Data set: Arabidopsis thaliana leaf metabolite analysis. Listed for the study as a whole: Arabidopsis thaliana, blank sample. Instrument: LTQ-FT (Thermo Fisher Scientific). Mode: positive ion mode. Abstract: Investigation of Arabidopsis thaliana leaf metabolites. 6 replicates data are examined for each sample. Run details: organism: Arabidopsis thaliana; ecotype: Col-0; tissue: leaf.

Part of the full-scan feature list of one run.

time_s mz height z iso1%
2955 843.486 4.1e4 - -
2957 953.425 2.0e4 - -
2957 609.291 1.3e4 - -
2959 1123.581 7.2e3 - -
2962 861.497 1.0e4 - -
2965 1121.641 1.4e4 - -
2967 1081.610 1.4e4 - -
2967 236.185 8.9e3 - -
2968 1123.779 8.3e3 - -
2972 829.471 3.2e4 1 48
2972 378.039 7.7e3 - -
2973 271.188 1.9e4 - -
2974 852.511 2.3e4 - -
2974 1109.663 1.3e4 - -
2975 235.182 3.8e4 - -
2975 873.440 1.4e4 - -
2977 607.265 1.8e4 - -
2978 853.514 1.3e4 - -
2979 311.995 2.8e4 - -
2979 379.038 1.5e4 - -
2980 1124.830 9.6e3 - -
2982 1121.641 1.1e4 - -
2984 1127.693 6.1e3 - -
2986 376.042 1.1e4 - -
2987 378.039 8.4e3 - -
2989 1123.560 7.6e3 - -
2990 1141.658 1.0e4 - -
2991 1124.421 9.6e3 - -
2995 811.418 2.4e4 - -
2996 830.472 8.9e3 - -
2996 236.180 7.5e3 - -
2997 235.183 3.4e4 - -
2998 236.184 3.6e4 - -
3000 380.032 2.7e4 - -
3002 1125.631 1.7e4 - -
3002 607.265 1.4e4 - -
3005 792.562 1.7e4 - -
3005 953.425 1.7e4 - -
3006 311.995 2.8e4 - -
3007 376.042 1.3e4 - -
3008 309.004 1.5e4 - -
3008 1125.735 9.9e3 - -
3011 609.264 8.6e3 - -
3015 235.183 3.5e4 - -
3018 610.284 4.1e4 - -
3018 829.471 2.4e4 - -
3020 307.989 9.3e3 - -
3021 1101.643 8.3e3 - -
3024 311.995 2.9e4 - -
3025 307.997 9.3e3 - -
3025 377.041 1.5e4 - -
3026 1109.664 8.7e3 - -
3028 236.185 2.8e4 - -
3029 953.434 1.4e4 - -
3029 1082.612 9.2e3 - -
3035 311.001 1.4e4 - -
3035 1123.563 6.4e3 - -
3036 810.938 8.9e3 - -
3038 311.995 2.8e4 - -
3038 1176.624 1.4e4 - -
3041 829.471 2.4e4 - -
3041 1127.692 1.1e4 - -
3042 953.426 2.3e4 - -
3044 1175.620 1.9e4 - -
3045 830.473 1.2e4 - -
3046 889.492 2.4e4 - -
3046 307.996 8.9e3 - -
3047 311.995 2.6e4 - -
3047 917.489 1.5e4 - -
3047 1255.535 1.2e4 - -
3047 378.039 9.1e3 - -
3048 813.492 1.7e4 - -
3048 1081.611 1.1e4 - -
3050 308.003 1.4e4 - -
3050 1121.641 1.3e4 - -
3055 407.245 2.0e4 - -
3055 607.265 2.0e4 - -
3055 1176.622 1.3e4 - -
3055 376.041 1.3e4 - -
3055 235.184 1.1e4 - -
3056 1255.535 1.8e4 - -
3057 860.491 1.2e4 - -
3057 798.521 3.2e4 - -
3057 236.185 2.4e4 - -
3061 379.038 1.5e4 - -
3062 1152.564 1.1e4 - -
3064 820.492 1.6e4 - -
3064 822.970 1.6e4 - -
3065 1038.672 3.3e4 - -
3066 609.266 8.6e3 - -
3067 808.488 3.0e4 2 70
3067 236.184 2.5e4 - -
3067 1212.162 2.3e4 - -
3067 421.224 2.1e4 - -
3067 1196.758 1.9e4 - -
3067 1224.214 1.6e4 - -
3067 1212.664 1.3e4 - -
3068 887.447 2.9e4 1 60
3068 607.264 1.8e4 - -
3069 377.041 1.4e4 - -
3070 878.421 2.3e4 - -
3071 1211.659 2.0e4 - -
3071 1141.659 1.9e4 - -
3072 825.448 1.9e4 - -
3072 1121.639 1.7e4 - -
3073 236.184 4.1e4 - -
3073 1196.254 1.7e4 - -
3076 377.041 1.5e4 - -
3079 1118.723 4.2e4 - -
3080 236.184 3.7e4 - -
3085 376.042 1.0e4 - -
3086 1119.726 3.3e4 - -
3088 1198.683 1.4e4 - -
3088 235.184 1.0e4 - -
3088 792.537 8.4e3 - -
3091 1141.658 1.7e4 - -
3092 307.995 9.2e3 - -
3097 1198.682 2.1e4 - -
3097 407.746 1.8e4 - -
3098 797.490 1.2e4 - -
3099 1103.703 2.5e4 - -
3099 1255.532 2.2e4 - -
3101 795.011 3.2e4 - -
3102 953.431 2.4e4 - -
3102 860.492 2.1e4 - -
3102 1081.607 1.6e4 - -
3102 1122.643 1.3e4 - -
3102 1124.774 8.5e3 - -
3103 1198.181 2.7e4 - -
3103 377.042 1.5e4 - -
3107 1150.566 3.6e4 - -
3108 407.245 3.3e4 - -
3108 1175.620 1.6e4 - -
3110 1109.663 1.4e4 - -
3111 1123.568 1.1e4 - -
3111 857.470 8.2e3 - -
3112 853.550 1.9e4 - -
3112 1183.280 1.9e4 - -
3112 309.004 1.4e4 - -
3112 1123.778 8.8e3 - -
3113 673.468 1.4e4 - -
3116 889.492 2.8e4 - -
3117 1152.564 2.6e4 - -
3117 1197.678 2.4e4 - -
3117 873.476 2.2e4 - -
3117 852.547 3.2e4 - -
3117 794.569 2.0e4 - -
3117 795.513 1.3e4 - -
3118 1255.532 1.9e4 - -
3118 407.746 1.6e4 - -
3119 1151.570 2.3e4 - -
3120 1081.610 2.9e4 - -
3121 1254.535 3.2e4 - -
3121 1181.774 2.3e4 1 116
3122 814.495 2.5e4 - -
3122 311.001 1.7e4 - -
3122 379.039 1.2e4 - -
3122 1256.531 8.7e3 - -
3123 613.464 6.1e3 - -
3124 1101.646 1.1e4 - -
3125 1153.567 1.7e4 - -
3126 1182.275 2.9e4 - -
3126 794.509 2.6e4 - -
3127 1198.682 2.0e4 - -
3128 1123.570 1.2e4 - -
3129 813.492 4.1e4 - -
3130 309.004 2.0e4 - -
3130 861.497 1.7e4 - -
3131 1183.280 1.3e4 - -
3132 799.524 2.7e4 - -
3133 1199.182 1.5e4 - -
3134 797.489 9.7e3 - -
3134 309.991 6.2e3 - -
3135 953.420 2.2e4 - -
3135 1123.807 8.6e3 - -
3136 376.042 1.3e4 - -
3137 1175.619 1.3e4 - -
3137 1123.582 8.8e3 - -
3138 1127.692 2.0e4 - -
3138 1123.779 1.1e4 - -
3144 1141.655 2.0e4 - -
3145 271.188 1.8e4 - -
3146 797.491 1.4e4 - -
3147 1109.663 1.6e4 - -
3147 1082.614 1.9e4 - -
3148 1103.702 1.6e4 - -
3152 311.995 2.9e4 - -
3153 1122.642 1.7e4 - -
3153 309.004 1.1e4 - -
3154 235.178 2.8e4 - -
3154 271.188 2.3e4 - -
3157 1198.181 2.6e4 - -
3158 1127.693 1.8e4 - -
3160 1119.723 1.4e4 - -
3161 271.188 2.5e4 - -
3161 1123.780 8.1e3 - -
3163 1123.567 1.2e4 - -
3164 1124.779 8.7e3 - -
3165 811.418 2.1e4 - -
3165 937.588 1.3e4 - -
